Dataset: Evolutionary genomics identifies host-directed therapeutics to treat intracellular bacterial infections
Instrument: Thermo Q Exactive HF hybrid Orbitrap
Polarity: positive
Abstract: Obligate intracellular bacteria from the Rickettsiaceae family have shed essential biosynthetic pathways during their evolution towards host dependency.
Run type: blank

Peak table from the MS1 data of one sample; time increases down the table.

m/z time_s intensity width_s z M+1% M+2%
352.246 428 1.1e5 6 - - -
362.194 428 9.2e4 6 - - -
1453.688 428 1.0e5 4 - - -
766.423 428 9.9e4 5 - - -
309.227 428 8.5e4 7 - - -
437.193 428 6.9e4 6 - - -
442.353 428 6.9e4 6 - - -
818.405 429 2.2e5 4 1 41 -
756.635 429 8.2e4 7 1 56 -
922.770 429 2.7e5 8 1 74 22
357.147 429 7.6e4 7 - - -
445.339 429 6.8e4 5 - - -
927.726 429 2.8e5 5 1 59 27
955.757 429 7.7e4 3 1 75 -
813.449 429 1.4e5 5 - - -
825.486 429 1.0e5 5 1 56 -
830.440 429 9.8e4 3 - - -
742.619 429 6.9e4 6 - - -
424.286 429 6.8e4 5 - - -
473.265 430 1.8e5 7 - - -
963.797 430 9.5e4 3 1 64 -
950.803 431 1.2e5 3 1 56 -
301.787 431 8.3e4 1 - - -
562.519 432 9.7e4 7 1 44 -
350.327 432 7.3e4 7 - - -
640.624 432 8.1e4 6 - - -
540.562 433 1.2e5 5 - - -
823.470 433 1.3e5 4 1 43 -
795.438 433 1.1e5 5 - - -
828.425 433 7.1e4 5 - - -
797.454 434 8.7e4 4 1 56 -
555.581 434 1.5e5 5 - - -
802.410 435 1.9e5 4 1 40 -
401.301 435 7.3e4 22 - - -
1220.345 435 1.1e5 4 1 107 -
301.797 436 1.1e5 1 - - -
1261.372 436 8.4e4 5 1 122 -
301.788 436 1.1e5 2 - - -
607.527 436 7.2e4 5 - - -
602.572 436 7.6e4 5 - - -
